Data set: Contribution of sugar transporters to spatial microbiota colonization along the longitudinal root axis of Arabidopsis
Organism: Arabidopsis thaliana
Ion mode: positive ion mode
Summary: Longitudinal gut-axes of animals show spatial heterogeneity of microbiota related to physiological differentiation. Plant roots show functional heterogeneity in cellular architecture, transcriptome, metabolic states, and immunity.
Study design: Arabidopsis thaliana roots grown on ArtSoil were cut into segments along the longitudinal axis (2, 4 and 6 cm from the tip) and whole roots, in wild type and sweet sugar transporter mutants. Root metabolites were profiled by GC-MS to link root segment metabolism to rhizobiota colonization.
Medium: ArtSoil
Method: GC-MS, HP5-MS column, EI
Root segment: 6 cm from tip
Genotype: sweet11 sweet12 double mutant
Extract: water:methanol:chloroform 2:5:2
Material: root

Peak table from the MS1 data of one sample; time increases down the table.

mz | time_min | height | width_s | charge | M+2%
201.1 | 11.74 | 1.7e3 | 2 | - | -
317.1 | 11.74 | 1.2e3 | 2 | - | -
247.0 | 11.74 | 1.0e3 | 3 | - | -
153.0 | 11.74 | 1.0e3 | 2 | - | -
313.1 | 11.75 | 1.1e3 | 2 | - | -
155.0 | 11.75 | 9.2e2 | 2 | - | -
129.0 | 11.76 | 2.2e3 | 3 | - | -
157.0 | 11.76 | 8.8e2 | 4 | - | -
100.0 | 11.76 | 1.9e3 | 6 | - | -
257.0 | 11.76 | 1.0e3 | 2 | - | -
63.9 | 11.77 | 9.6e2 | 29 | - | -
243.0 | 11.78 | 1.1e3 | 4 | - | -
184.0 | 11.79 | 7.0e3 | 61 | - | -
70.0 | 11.79 | 4.3e3 | 3 | - | -
259.0 | 11.79 | 1.3e3 | 2 | - | -
437.1 | 11.79 | 1.1e3 | 2 | 1 | -
110.0 | 11.79 | 4.8e3 | 3 | - | -
224.0 | 11.79 | 3.2e3 | 2 | 1 | -
299.0 | 11.79 | 9.0e2 | 2 | - | -
221.0 | 11.79 | 1.2e3 | 3 | - | -
82.0 | 11.79 | 9.8e2 | 3 | - | -
326.0 | 11.79 | 9.2e2 | 2 | - | -
105.0 | 11.80 | 5.4e3 | 3 | - | -
104.0 | 11.80 | 3.5e3 | 3 | - | -
114.0 | 11.80 | 1.8e3 | 2 | - | -
84.0 | 11.80 | 6.1e3 | 2 | - | -
71.0 | 11.80 | 2.0e3 | 3 | - | -
159.0 | 11.80 | 1.8e3 | 3 | - | -
156.0 | 11.80 | 1.2e3 | 2 | - | -
91.0 | 11.80 | 6.6e3 | 2 | 1 | -
132.0 | 11.80 | 6.3e3 | 3 | - | -
102.0 | 11.80 | 2.9e3 | 3 | - | -
116.0 | 11.80 | 2.0e3 | 3 | - | -
144.0 | 11.80 | 1.9e3 | 3 | - | -
62.9 | 11.80 | 1.4e3 | 29 | - | -
145.0 | 11.80 | 1.0e3 | 4 | - | -
87.9 | 11.81 | 1.2e3 | 9 | - | -
65.0 | 11.81 | 1.4e3 | 2 | - | -
158.0 | 11.81 | 1.0e3 | 2 | - | -
83.0 | 11.81 | 1.7e3 | 2 | - | -
187.0 | 11.82 | 1.2e3 | 2 | - | -
173.0 | 11.82 | 1.2e3 | 2 | - | -
245.0 | 11.82 | 1.1e3 | 2 | - | -
153.0 | 11.82 | 2.1e3 | 2 | - | -
204.0 | 11.83 | 1.2e3 | 2 | - | -
369.0 | 11.83 | 9.1e2 | 2 | - | -
97.9 | 11.85 | 9.2e2 | 16 | - | -
85.0 | 11.88 | 1.2e3 | 3 | - | -
273.0 | 11.91 | 1.1e3 | 2 | 1 | -
157.0 | 11.92 | 1.0e3 | 3 | - | -
159.1 | 11.93 | 4.8e3 | 2 | 1 | 11
116.0 | 11.93 | 3.1e3 | 2 | - | -
92.9 | 11.93 | 1.1e3 | 36 | - | -
205.1 | 11.93 | 4.5e3 | 2 | 1 | -
306.1 | 11.93 | 4.2e3 | 2 | - | -
231.0 | 11.93 | 1.3e3 | 2 | 1 | -
117.0 | 11.93 | 5.9e3 | 3 | - | -
234.1 | 11.93 | 2.5e3 | 2 | 1 | -
177.0 | 11.93 | 1.2e3 | 2 | - | -
64.9 | 11.93 | 8.9e2 | 3 | - | -
307.1 | 11.94 | 1.6e3 | 2 | - | -
71.0 | 11.94 | 3.0e3 | 3 | - | -
191.0 | 11.94 | 1.8e3 | 3 | - | -
217.0 | 11.95 | 3.3e3 | 2 | - | -
218.0 | 11.95 | 1.6e3 | 3 | - | -
155.0 | 11.96 | 1.7e3 | 3 | - | -
125.0 | 11.97 | 1.0e3 | 3 | - | -
363.0 | 11.99 | 1.0e3 | 2 | 1 | -
227.0 | 11.99 | 2.5e3 | 2 | 1 | -
211.9 | 11.99 | 9.0e2 | 5 | - | -
344.1 | 11.99 | 1.1e3 | 2 | - | -
211.0 | 12.00 | 4.6e3 | 4 | - | -
283.0 | 12.00 | 1.9e3 | 4 | 1 | -
113.0 | 12.00 | 1.0e3 | 2 | - | -
157.0 | 12.03 | 1.5e3 | 2 | - | -
156.1 | 12.03 | 3.0e3 | 2 | - | -
156.0 | 12.03 | 2.6e3 | 2 | - | -
237.0 | 12.04 | 8.8e2 | 2 | - | -
254.0 | 12.04 | 2.6e3 | 1 | - | -
267.0 | 12.04 | 1.4e3 | 2 | 1 | -
254.9 | 12.04 | 1.1e3 | 2 | - | -
208.9 | 12.04 | 9.6e2 | 3 | 1 | -
327.1 | 12.04 | 4.9e3 | 2 | 1 | 21
179.0 | 12.04 | 2.1e3 | 1 | - | -
192.9 | 12.05 | 1.1e3 | 2 | - | -
217.1 | 12.08 | 2.9e3 | 2 | - | -
218.0 | 12.09 | 1.1e3 | 1 | - | -
244.0 | 12.09 | 9.5e2 | 3 | - | -
159.0 | 12.12 | 1.3e3 | 2 | - | -
170.0 | 12.13 | 1.0e3 | 1 | - | -
142.1 | 12.13 | 3.6e3 | 2 | - | -
95.0 | 12.13 | 9.7e2 | 2 | - | -
453.0 | 12.13 | 9.2e2 | 2 | 1 | -
187.0 | 12.13 | 9.2e2 | 2 | - | -
129.0 | 12.17 | 3.5e3 | 3 | - | -
100.0 | 12.17 | 2.5e3 | 3 | - | -
84.0 | 12.18 | 3.2e3 | 2 | - | -
363.1 | 12.18 | 1.8e3 | 2 | 1 | 17
258.0 | 12.18 | 1.7e3 | 2 | 1 | 16
140.0 | 12.18 | 1.1e3 | 2 | - | -
230.1 | 12.18 | 5.0e3 | 2 | 1 | 17
348.1 | 12.18 | 3.9e3 | 2 | 1 | -
157.0 | 12.18 | 1.8e3 | 2 | - | -
158.0 | 12.18 | 1.5e3 | 3 | - | -
218.1 | 12.18 | 2.7e3 | 2 | - | -
204.0 | 12.18 | 1.7e3 | 3 | - | -
154.0 | 12.19 | 9.8e2 | 1 | - | -
217.1 | 12.19 | 4.8e3 | 2 | - | -
173.0 | 12.20 | 9.4e2 | 1 | - | -
200.9 | 12.21 | 1.0e3 | 2 | - | -
188.0 | 12.21 | 9.4e2 | 3 | - | -
228.0 | 12.22 | 9.0e2 | 1 | - | -
267.0 | 12.22 | 5.4e3 | 2 | 1 | 15
282.0 | 12.22 | 1.5e3 | 2 | - | -
193.0 | 12.22 | 2.4e3 | 2 | - | -
224.0 | 12.22 | 9.0e2 | 2 | - | -
223.0 | 12.23 | 3.1e3 | 2 | - | -
204.0 | 12.25 | 1.4e3 | 2 | - | -
129.0 | 12.25 | 3.2e3 | 2 | - | -
116.0 | 12.25 | 1.9e3 | 2 | - | -
155.0 | 12.25 | 1.0e3 | 2 | - | -
217.1 | 12.25 | 3.3e3 | 2 | - | -
191.0 | 12.26 | 1.7e3 | 9 | - | -
266.0 | 12.27 | 1.5e3 | 2 | - | -
219.1 | 12.28 | 4.1e3 | 2 | - | -
220.0 | 12.28 | 2.3e3 | 2 | - | -
100.0 | 12.28 | 2.6e3 | 3 | - | -
231.1 | 12.29 | 1.5e3 | 2 | - | -
188.0 | 12.33 | 4.4e3 | 2 | - | -
218.0 | 12.33 | 1.4e3 | 2 | - | -
303.0 | 12.34 | 1.7e3 | 1 | - | -
189.0 | 12.34 | 1.4e3 | 2 | - | -
172.0 | 12.34 | 9.9e2 | 2 | - | -
216.1 | 12.34 | 1.8e3 | 2 | - | -
333.0 | 12.34 | 1.6e3 | 1 | 1 | -
89.0 | 12.35 | 2.4e3 | 2 | - | -
286.1 | 12.35 | 2.1e3 | 2 | 1 | 14
197.1 | 12.35 | 3.0e3 | 2 | - | -
204.0 | 12.35 | 2.2e3 | 2 | - | -
198.0 | 12.35 | 9.6e2 | 3 | - | -
86.0 | 12.35 | 2.3e3 | 3 | - | -
221.0 | 12.36 | 1.7e3 | 3 | - | -
213.0 | 12.36 | 9.0e2 | 4 | - | -
398.1 | 12.36 | 1.7e3 | 2 | - | -
355.0 | 12.36 | 1.3e3 | 2 | - | -
84.0 | 12.37 | 1.4e3 | 3 | - | -
284.9 | 12.37 | 1.1e3 | 3 | - | -
377.1 | 12.37 | 4.1e3 | 2 | 1 | 10
397.2 | 12.37 | 5.0e3 | 2 | - | -
215.0 | 12.38 | 9.4e2 | 3 | - | -
132.0 | 12.38 | 4.0e3 | 3 | - | -
226.0 | 12.38 | 1.0e3 | 1 | - | -
129.0 | 12.38 | 4.2e3 | 3 | - | -
145.0 | 12.38 | 1.8e3 | 3 | - | -
257.1 | 12.39 | 6.8e3 | 3 | 1 | 13
246.0 | 12.39 | 1.0e3 | 2 | - | -
66.9 | 12.40 | 2.1e3 | 40 | - | -
210.9 | 12.40 | 1.7e3 | 2 | - | -
283.0 | 12.40 | 1.2e3 | 2 | - | -
116.0 | 12.43 | 1.9e3 | 3 | - | -
214.2 | 12.44 | 6.6e3 | 2 | 1 | 8
218.1 | 12.44 | 9.8e2 | 2 | - | -
174.0 | 12.45 | 1.2e3 | 3 | - | -
207.9 | 12.46 | 1.2e3 | 7 | - | -
223.0 | 12.46 | 1.1e3 | 4 | 1 | -
342.0 | 12.46 | 9.8e2 | 2 | - | -
189.0 | 12.46 | 1.8e3 | 2 | - | -
403.0 | 12.46 | 1.3e3 | 4 | - | -
221.1 | 12.47 | 6.7e3 | 4 | 1 | -
340.9 | 12.47 | 1.9e3 | 2 | - | -
591.2 | 12.47 | 1.2e3 | 2 | - | -
592.2 | 12.47 | 9.4e2 | 2 | - | -
326.0 | 12.47 | 1.7e3 | 2 | - | -
415.0 | 12.47 | 1.6e3 | 4 | 1 | -
295.0 | 12.47 | 1.4e3 | 2 | - | -
326.9 | 12.47 | 1.7e3 | 4 | - | -
169.0 | 12.48 | 1.3e3 | 2 | - | -
271.0 | 12.48 | 4.9e3 | 2 | 1 | -
266.9 | 12.49 | 1.3e3 | 2 | - | -
281.0 | 12.50 | 5.1e3 | 3 | - | -
245.0 | 12.50 | 3.1e3 | 2 | - | -
282.0 | 12.50 | 1.8e3 | 2 | - | -
283.0 | 12.50 | 1.0e3 | 3 | 1 | -
246.0 | 12.50 | 9.8e2 | 2 | - | -
401.0 | 12.50 | 3.6e3 | 2 | 1 | -
231.0 | 12.51 | 1.4e3 | 3 | - | -
257.1 | 12.51 | 1.0e3 | 3 | - | -
205.0 | 12.55 | 9.7e2 | 7 | - | -
178.9 | 12.56 | 9.9e2 | 2 | - | -
245.0 | 12.64 | 1.6e3 | 3 | - | -
313.0 | 12.64 | 1.3e3 | 2 | 1 | -
239.0 | 12.64 | 1.0e3 | 1 | - | -
205.0 | 12.64 | 9.4e2 | 3 | - | -
416.1 | 12.65 | 1.3e3 | 1 | - | -
221.0 | 12.66 | 1.6e3 | 6 | - | -
215.0 | 12.66 | 1.7e3 | 2 | - | -
172.0 | 12.66 | 9.9e2 | 2 | - | -
100.0 | 12.67 | 4.8e3 | 2 | - | -
258.1 | 12.67 | 2.9e3 | 2 | - | -
142.0 | 12.67 | 2.4e3 | 2 | - | -
203.0 | 12.67 | 1.5e3 | 2 | - | -
114.0 | 12.67 | 1.3e3 | 2 | - | -
305.1 | 12.67 | 1.1e3 | 3 | - | -
117.0 | 12.67 | 6.4e3 | 3 | - | -
202.0 | 12.67 | 3.1e3 | 2 | - | -
159.0 | 12.67 | 2.9e3 | 2 | 1 | -
213.1 | 12.67 | 2.7e3 | 2 | 1 | -
118.0 | 12.67 | 2.3e3 | 3 | - | -
189.0 | 12.67 | 2.2e3 | 3 | - | -
219.0 | 12.67 | 1.8e3 | 2 | - | -
190.0 | 12.67 | 1.8e3 | 2 | - | -
143.0 | 12.67 | 1.7e3 | 3 | - | -
243.0 | 12.67 | 1.4e3 | 2 | - | -
333.1 | 12.67 | 1.4e3 | 2 | 1 | -
216.0 | 12.67 | 1.2e3 | 2 | - | -
144.0 | 12.67 | 1.1e3 | 2 | - | -
174.0 | 12.67 | 1.1e3 | 2 | - | -
218.1 | 12.67 | 4.3e3 | 2 | - | -
84.0 | 12.67 | 1.3e3 | 3 | - | -
204.0 | 12.67 | 1.3e3 | 4 | - | -
259.0 | 12.67 | 1.1e3 | 2 | - | -
348.1 | 12.67 | 1.1e3 | 2 | - | -
244.0 | 12.67 | 9.4e2 | 2 | - | -
217.1 | 12.68 | 3.7e3 | 4 | - | -
271.0 | 12.68 | 4.8e3 | 2 | 1 | 16
246.0 | 12.68 | 9.8e2 | 3 | - | -
307.1 | 12.68 | 1.6e3 | 2 | - | -
174.1 | 12.75 | 3.7e3 | 2 | - | -
175.0 | 12.75 | 1.0e3 | 2 | - | -
255.0 | 12.75 | 9.3e2 | 3 | - | -
152.9 | 12.78 | 1.0e3 | 2 | - | -
197.1 | 12.79 | 5.4e3 | 3 | 1 | -
155.0 | 12.79 | 2.8e3 | 2 | - | -
165.0 | 12.79 | 9.1e2 | 3 | - | -
212.1 | 12.79 | 3.0e3 | 3 | - | -
66.9 | 12.80 | 1.8e3 | 17 | - | -
276.0 | 12.81 | 1.3e3 | 2 | - | -
277.1 | 12.81 | 1.8e3 | 2 | 1 | -
262.1 | 12.81 | 1.1e3 | 2 | - | -
233.0 | 12.81 | 9.8e2 | 3 | - | -
160.0 | 12.82 | 1.4e3 | 3 | - | -
307.1 | 12.82 | 6.9e3 | 2 | 1 | 17
205.0 | 12.82 | 2.2e3 | 2 | - | -
189.0 | 12.83 | 2.7e3 | 3 | - | -
187.1 | 12.83 | 1.6e3 | 2 | - | -
239.0 | 12.83 | 1.3e3 | 2 | - | -
169.0 | 12.83 | 1.3e3 | 2 | - | -
303.0 | 12.83 | 1.2e3 | 2 | - | -
139.0 | 12.83 | 8.8e2 | 3 | - | -
416.1 | 12.83 | 2.6e3 | 1 | 1 | 24
204.0 | 12.83 | 2.5e3 | 3 | - | -
313.0 | 12.83 | 1.4e3 | 2 | - | -
90.0 | 12.85 | 9.6e2 | 2 | - | -
173.1 | 12.86 | 4.5e3 | 2 | 1 | -
157.0 | 12.86 | 1.1e3 | 5 | - | -
156.0 | 12.86 | 3.1e3 | 2 | - | -
84.0 | 12.87 | 1.4e3 | 2 | - | -
243.1 | 12.87 | 1.2e3 | 2 | - | -
170.1 | 12.89 | 9.4e2 | 2 | - | -
166.1 | 12.90 | 2.2e3 | 2 | - | -
224.0 | 12.90 | 1.0e3 | 2 | - | -
199.1 | 12.90 | 6.8e3 | 2 | 1 | -
85.0 | 12.90 | 1.5e3 | 3 | - | -
181.0 | 12.90 | 1.2e3 | 2 | - | -
255.0 | 12.90 | 1.0e3 | 2 | - | -
128.0 | 12.90 | 3.0e3 | 2 | - | -
110.0 | 12.90 | 2.1e3 | 11 | - | -
116.0 | 12.91 | 2.0e3 | 2 | - | -
155.0 | 12.91 | 3.5e3 | 2 | - | -
261.1 | 12.91 | 2.7e3 | 2 | - | -
222.0 | 12.91 | 1.6e3 | 3 | - | -
188.0 | 12.91 | 8.8e2 | 2 | - | -
165.0 | 12.91 | 2.8e3 | 2 | - | -
145.1 | 12.91 | 2.7e3 | 2 | - | -
203.0 | 12.91 | 1.3e3 | 3 | - | -
161.0 | 12.91 | 9.2e2 | 2 | - | -
288.0 | 12.92 | 1.2e3 | 2 | 1 | -
306.1 | 12.92 | 1.2e3 | 2 | - | -
262.0 | 12.92 | 9.6e2 | 2 | - | -
221.1 | 12.92 | 6.5e3 | 3 | - | -
129.0 | 12.92 | 4.9e3 | 2 | - | -
205.0 | 12.92 | 1.6e3 | 3 | - | -
275.0 | 12.92 | 1.4e3 | 2 | - | -
219.0 | 12.92 | 1.1e3 | 3 | - | -
84.1 | 12.95 | 4.5e3 | 2 | - | -
66.9 | 12.95 | 2.2e3 | 9 | - | -
82.0 | 12.95 | 1.8e3 | 2 | - | -
95.0 | 12.95 | 1.8e3 | 3 | - | -
179.1 | 12.96 | 2.5e3 | 3 | - | -
189.0 | 12.96 | 2.3e3 | 3 | - | -
102.0 | 12.96 | 1.7e3 | 3 | - | -
348.1 | 12.96 | 1.1e3 | 1 | 1 | -
193.0 | 12.96 | 1.1e3 | 3 | - | -
123.1 | 12.96 | 3.6e3 | 2 | - | -
81.0 | 12.96 | 2.3e3 | 3 | - | -
111.0 | 12.96 | 2.0e3 | 2 | - | -
231.0 | 12.96 | 1.9e3 | 2 | - | -
321.1 | 12.96 | 1.9e3 | 2 | 1 | -
151.1 | 12.96 | 1.7e3 | 3 | - | -
125.1 | 12.96 | 1.6e3 | 2 | - | -
161.0 | 12.96 | 1.2e3 | 2 | - | -
160.0 | 12.96 | 3.8e3 | 2 | - | -
99.1 | 12.96 | 3.6e3 | 3 | - | -
137.1 | 12.96 | 3.0e3 | 2 | - | -
156.1 | 12.96 | 2.9e3 | 2 | - | -
138.1 | 12.96 | 1.7e3 | 3 | - | -
83.1 | 12.97 | 3.1e3 | 2 | - | -
98.0 | 12.97 | 2.9e3 | 2 | - | -
180.1 | 12.97 | 2.5e3 | 2 | - | -
96.0 | 12.97 | 2.2e3 | 3 | - | -
109.0 | 12.97 | 1.9e3 | 3 | - | -
124.0 | 12.97 | 1.2e3 | 3 | - | -
232.0 | 12.97 | 1.2e3 | 3 | - | -
230.0 | 12.97 | 1.1e3 | 3 | - | -
245.1 | 12.97 | 1.0e3 | 3 | - | -
152.0 | 12.97 | 9.0e2 | 3 | - | -
360.0 | 12.99 | 1.6e3 | 2 | 1 | -
330.1 | 12.99 | 1.2e3 | 1 | - | -
345.1 | 12.99 | 5.2e3 | 2 | 1 | 18
255.1 | 12.99 | 4.8e3 | 2 | 1 | -
309.1 | 12.99 | 1.9e3 | 1 | 1 | 20
360.1 | 12.99 | 1.8e3 | 2 | 1 | -
257.0 | 12.99 | 1.6e3 | 2 | - | -
145.0 | 12.99 | 9.5e2 | 3 | - | -
307.1 | 13.01 | 1.0e3 | 3 | - | -
114.0 | 13.02 | 2.8e3 | 2 | - | -
86.0 | 13.02 | 1.9e3 | 3 | - | -
98.0 | 13.02 | 1.8e3 | 2 | - | -
235.9 | 13.02 | 9.4e2 | 1 | - | -
266.9 | 13.02 | 1.3e3 | 1 | - | -
113.1 | 13.03 | 3.8e3 | 2 | - | -
171.0 | 13.03 | 1.6e3 | 1 | - | -
191.0 | 13.04 | 7.1e3 | 2 | 1 | 15
189.0 | 13.04 | 4.7e3 | 2 | - | -
143.0 | 13.04 | 2.9e3 | 2 | - | -
161.1 | 13.04 | 1.8e3 | 1 | 1 | -
190.0 | 13.04 | 1.5e3 | 1 | - | -
317.0 | 13.04 | 1.0e3 | 1 | 1 | -
332.1 | 13.04 | 9.4e2 | 1 | - | -
129.0 | 13.04 | 5.7e3 | 2 | - | -
334.1 | 13.04 | 3.1e3 | 1 | - | -
101.0 | 13.04 | 2.1e3 | 4 | - | -
116.0 | 13.04 | 1.9e3 | 3 | - | -
142.0 | 13.04 | 1.5e3 | 2 | - | -
335.1 | 13.04 | 1.3e3 | 1 | 1 | -
155.0 | 13.04 | 1.3e3 | 2 | - | -
245.0 | 13.04 | 1.2e3 | 1 | - | -
243.1 | 13.04 | 2.8e3 | 3 | - | -
261.1 | 13.04 | 1.0e3 | 2 | - | -
244.1 | 13.04 | 1.0e3 | 3 | - | -
260.1 | 13.05 | 2.6e3 | 2 | - | -
157.0 | 13.06 | 1.8e3 | 3 | - | -
330.1 | 13.06 | 9.4e2 | 2 | - | -
242.2 | 13.06 | 6.4e3 | 2 | - | -
70.0 | 13.06 | 2.8e3 | 3 | - | -
158.0 | 13.07 | 9.2e2 | 2 | - | -
282.0 | 13.07 | 1.2e3 | 2 | - | -
295.1 | 13.07 | 3.6e3 | 2 | - | -
281.0 | 13.07 | 3.1e3 | 2 | - | -
296.0 | 13.07 | 1.4e3 | 2 | - | -
222.0 | 13.08 | 2.8e3 | 2 | - | -
341.0 | 13.08 | 2.0e3 | 2 | 1 | -
369.1 | 13.08 | 1.7e3 | 2 | 1 | 27
223.0 | 13.08 | 1.3e3 | 2 | - | -
355.0 | 13.08 | 1.1e3 | 2 | - | -
326.9 | 13.08 | 1.1e3 | 2 | 1 | -
66.9 | 13.09 | 1.7e3 | 6 | - | -
269.0 | 13.09 | 1.1e3 | 2 | 1 | -
165.0 | 13.12 | 1.3e3 | 4 | - | -
212.1 | 13.13 | 5.2e3 | 6 | 1 | -
169.0 | 13.13 | 1.2e3 | 4 | - | -
153.0 | 13.14 | 1.6e3 | 6 | - | -
141.0 | 13.14 | 1.3e3 | 6 | - | -
167.0 | 13.14 | 1.1e3 | 4 | - | -
152.0 | 13.14 | 1.0e3 | 6 | - | -
285.2 | 13.17 | 1.1e3 | 3 | 1 | -
328.1 | 13.17 | 9.8e2 | 2 | - | -
313.0 | 13.18 | 1.9e3 | 2 | - | -
416.2 | 13.19 | 3.7e3 | 2 | 1 | 25
431.1 | 13.20 | 9.2e2 | 1 | - | -
430.1 | 13.20 | 1.7e3 | 2 | - | -
299.0 | 13.23 | 1.5e3 | 2 | 1 | -
81.0 | 13.25 | 1.4e3 | 3 | - | -
153.0 | 13.25 | 9.2e2 | 5 | - | -
245.1 | 13.25 | 2.1e3 | 3 | - | -
66.9 | 13.25 | 1.8e3 | 11 | - | -
159.0 | 13.25 | 1.5e3 | 2 | - | -
396.1 | 13.25 | 9.1e2 | 2 | - | -
114.0 | 13.25 | 9.0e2 | 3 | - | -
221.1 | 13.25 | 5.7e3 | 2 | - | -
128.0 | 13.25 | 5.4e3 | 3 | - | -
101.0 | 13.25 | 5.3e3 | 3 | - | -
291.1 | 13.25 | 4.0e3 | 2 | 1 | 25
89.0 | 13.25 | 3.5e3 | 2 | - | -
230.0 | 13.25 | 2.4e3 | 2 | - | -
177.0 | 13.25 | 2.0e3 | 2 | - | -
145.0 | 13.25 | 1.5e3 | 2 | - | -
304.1 | 13.25 | 1.3e3 | 1 | - | -
424.2 | 13.25 | 1.1e3 | 2 | 1 | -
139.0 | 13.25 | 8.9e2 | 1 | - | -
